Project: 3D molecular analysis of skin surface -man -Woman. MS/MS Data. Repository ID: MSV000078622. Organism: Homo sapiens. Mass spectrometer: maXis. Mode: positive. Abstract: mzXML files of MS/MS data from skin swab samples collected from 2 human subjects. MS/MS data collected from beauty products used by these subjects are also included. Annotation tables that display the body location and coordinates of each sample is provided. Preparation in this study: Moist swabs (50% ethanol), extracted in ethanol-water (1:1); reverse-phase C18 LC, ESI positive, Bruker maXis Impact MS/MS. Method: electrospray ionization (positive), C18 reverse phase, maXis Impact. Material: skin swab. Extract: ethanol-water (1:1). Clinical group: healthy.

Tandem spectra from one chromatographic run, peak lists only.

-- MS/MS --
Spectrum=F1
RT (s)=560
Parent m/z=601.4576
No.,m/e,rel_int
1,83.9170,62
2,153.1624,75
3,226.9783,77
4,260.1841,58
5,283.2989,95
6,300.9937,77
7,311.1662,73
8,315.0112,83
9,330.9820,63
10,377.1873,63
11,379.9828,65
12,403.1459,67
13,493.0028,58
14,506.9519,63
15,521.7817,63
16,535.4338,72
17,565.7918,72
18,567.4070,83
19,571.3883,75
20,571.9096,73
21,598.0424,65
22,598.1981,67
23,598.9041,68
24,599.3730,83
25,599.4078,75
26,599.4948,60
27,599.5763,75
28,599.8297,100

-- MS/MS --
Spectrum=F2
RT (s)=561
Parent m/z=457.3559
No.,m/e,rel_int
1,200.1186,26
2,233.0899,18
3,255.2740,27
4,275.1094,41
5,304.9736,20
6,315.2267,17
7,345.2148,35
8,345.3036,44
9,346.2249,27
10,346.7287,28
11,367.1906,26
12,413.2654,38
13,455.1951,32
14,455.2778,29
15,455.3365,100
16,455.4009,35

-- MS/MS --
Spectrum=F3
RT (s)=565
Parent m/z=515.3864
No.,m/e,rel_int
1,99.1144,56
2,131.0950,44
3,133.1077,51
4,151.0375,83
5,173.0217,49
6,247.0188,58
7,298.3454,64
8,307.9633,45
9,309.9816,45
10,312.9844,45
11,315.0048,52
12,316.9327,58
13,356.9756,47
14,380.9658,38
15,382.3088,57
16,424.3513,38
17,445.2631,38
18,450.9879,42
19,453.3024,39
20,454.3962,48
21,473.0921,39
22,485.3109,49
23,492.0634,60
24,499.7919,53
25,512.3940,45
26,513.3174,39
27,513.4044,86
28,513.6195,100

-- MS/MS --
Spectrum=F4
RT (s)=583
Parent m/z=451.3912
No.,m/e,rel_int
1,135.0016,69
2,237.2222,64
3,256.3026,72
4,257.3008,79
5,265.8583,76
6,267.0732,69
7,271.0030,97
8,303.1908,57
9,313.0302,66
10,314.0168,57
11,315.0074,100
12,316.0088,81
13,317.0815,67
14,317.9006,57
15,348.0759,91
16,361.9520,84
17,381.2766,76
18,381.3232,59
19,382.3024,67
20,416.7731,88
21,424.3308,78
22,424.5153,84
23,438.3866,72
24,445.8721,53
25,448.9912,52
26,449.1767,67
27,449.2032,86
28,449.3666,67

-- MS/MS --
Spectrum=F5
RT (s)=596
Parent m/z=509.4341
No.,m/e,rel_int
1,236.7991,20
2,256.3150,23
3,260.9457,30
4,266.9883,20
5,270.8782,24
6,270.9863,26
7,285.3326,26
8,301.9892,18
9,311.9287,23
10,335.7639,25
11,347.9715,19
12,396.0142,28
13,437.4906,29
14,442.8220,24
15,442.9644,22
16,443.3414,24
17,467.3782,20
18,479.1313,29
19,495.1974,24
20,501.0733,22
21,506.5583,20
22,507.2137,37
23,507.3281,65
24,507.3735,100
25,507.5262,22
26,507.5742,38
27,507.8041,24
28,507.8886,32

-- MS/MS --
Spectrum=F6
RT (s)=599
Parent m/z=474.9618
No.,m/e,rel_int
1,135.0039,19
2,162.0480,14
3,226.9438,11
4,270.9763,100
5,295.0307,12
6,341.0942,11
7,343.8267,5
8,344.3065,9
9,345.2303,7
10,406.9634,14
11,409.2277,17
12,409.8791,16
13,411.4033,6
14,435.3535,15
15,441.7258,14
16,472.3476,15
17,472.7543,16
18,473.1760,13
19,473.2940,13
20,473.3476,26
